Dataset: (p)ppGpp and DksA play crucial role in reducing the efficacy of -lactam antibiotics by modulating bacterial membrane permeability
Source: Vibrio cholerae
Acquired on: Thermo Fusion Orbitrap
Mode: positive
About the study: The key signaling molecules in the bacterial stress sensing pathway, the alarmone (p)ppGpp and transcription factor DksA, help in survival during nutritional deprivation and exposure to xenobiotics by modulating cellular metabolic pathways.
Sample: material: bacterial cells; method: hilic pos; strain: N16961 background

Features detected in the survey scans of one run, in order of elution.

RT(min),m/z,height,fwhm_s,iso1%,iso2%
20.20,460.6264,7.4e3,80,-,-
20.20,761.2202,6.6e3,35,-,-
20.23,318.7248,2.5e4,119,-,-
20.23,144.1384,1.8e4,46,-,-
20.23,685.2033,1.3e4,46,-,-
20.23,560.6298,6.8e3,27,-,-
20.23,343.7464,6.7e3,92,-,-
20.23,534.5590,6.4e3,82,-,-
20.26,758.2219,2.3e4,50,75,-
20.26,284.7795,7.7e3,71,-,-
20.26,328.7356,7.1e3,59,-,-
20.26,145.1336,5.3e3,18,-,-
20.29,242.7948,3.4e4,202,-,-
20.29,402.6680,9.4e3,85,-,-
20.29,450.6164,9.2e3,78,-,-
20.29,366.7307,7.5e3,71,-,-
20.29,484.6530,7.4e3,62,-,-
20.29,292.7927,6.4e3,28,-,-
20.32,398.6731,1.3e4,85,-,-
20.32,656.5823,1.2e4,30,-,-
20.32,304.2999,9.7e3,37,-,-
20.32,532.5617,7.6e3,92,-,-
20.32,244.2636,7.3e3,20,-,-
20.32,394.3469,5.7e3,37,-,-
20.35,400.6705,1.7e4,108,-,-
20.35,200.1839,6.3e3,25,-,-
20.35,538.6010,5.9e3,12,-,-
20.38,760.2196,1.3e4,39,-,-
20.38,304.7481,1.1e4,119,-,-
20.38,269.2112,6.9e3,20,-,-
20.38,219.1744,6.0e3,32,-,-
20.38,405.6944,5.7e3,27,-,-
20.41,258.2792,2.3e4,16,-,-
20.44,473.2648,2.7e4,7,-,-
20.44,832.2407,1.2e4,39,71,54
20.44,684.6138,6.5e3,35,-,-
20.44,101.0962,5.9e3,57,-,-
20.47,244.7921,2.5e4,131,-,-
20.47,392.6581,1.1e4,85,-,-
20.47,474.6031,7.6e3,108,-,-
20.47,510.5799,6.5e3,87,-,-
20.47,249.1962,6.4e3,18,-,-
20.47,286.2378,6.4e3,71,-,-
20.47,289.2375,5.9e3,50,-,-
20.47,146.0812,5.4e3,9,-,-
20.50,302.7507,2.0e4,119,-,-
20.50,481.6243,7.7e3,21,-,-
20.50,408.7230,7.4e3,82,-,-
20.50,677.5114,5.9e3,28,-,-
20.50,362.7144,5.5e3,18,-,-
20.50,494.6058,5.4e3,18,-,-
20.52,268.2384,1.5e4,16,-,-
20.52,374.6860,1.0e4,99,-,-
20.52,361.9816,6.0e3,32,-,-
20.55,376.6838,1.4e4,96,-,-
20.58,334.1122,2.2e4,11,-,-
20.58,215.2231,1.6e4,151,-,-
20.58,179.0638,6.5e3,114,-,-
20.58,253.8398,5.5e3,12,-,-
20.58,113.0711,5.3e3,62,-,-
20.61,247.1805,2.0e4,14,-,-
20.61,168.8622,1.6e4,151,-,-
20.61,227.2118,8.8e3,11,-,-
20.61,292.7927,5.4e3,9,-,-
20.64,254.2227,3.2e4,16,-,-
20.67,386.6939,8.5e3,121,-,-
20.70,320.7222,1.2e4,92,-,-
20.70,436.6473,6.2e3,76,-,-
20.73,213.1961,1.4e4,18,-,-
20.73,538.1626,6.4e3,60,-,-
20.73,330.9488,6.0e3,51,-,-
20.76,240.2071,2.3e4,18,-,-
20.76,209.2012,6.6e3,16,-,-
20.79,390.6599,1.1e4,103,-,-
20.82,394.6546,5.3e3,18,-,-
20.85,717.3986,6.0e3,67,-,-
20.88,226.1914,5.7e4,27,14,-
20.88,464.6614,6.0e3,60,-,-
20.88,364.3421,5.3e3,21,-,-
20.91,282.2792,7.0e3,183,-,-
20.91,200.1838,6.0e3,99,-,-
20.94,185.1649,2.1e4,37,-,-
20.94,212.1183,1.2e4,18,-,-
20.94,376.2596,8.9e3,71,-,-
20.94,191.1179,7.1e3,48,-,-
20.97,182.1904,1.4e4,21,-,-
20.97,712.3455,5.3e3,60,-,-
21.03,212.1757,2.5e4,39,-,-
21.06,206.1540,1.1e4,25,-,-
21.06,263.2492,5.9e3,36,-,-
21.12,766.3095,6.1e3,51,-,-
21.15,329.7646,7.3e3,128,-,-
21.15,703.4220,6.7e3,28,-,-
21.15,298.0617,5.7e3,39,-,-
21.15,117.1387,5.5e3,34,-,-
21.18,192.1747,7.6e3,99,-,-
21.18,194.8549,7.5e3,154,-,-
21.18,203.0811,6.3e3,14,-,-
21.18,125.0710,5.9e3,9,-,-
21.18,146.0812,5.6e3,64,-,-
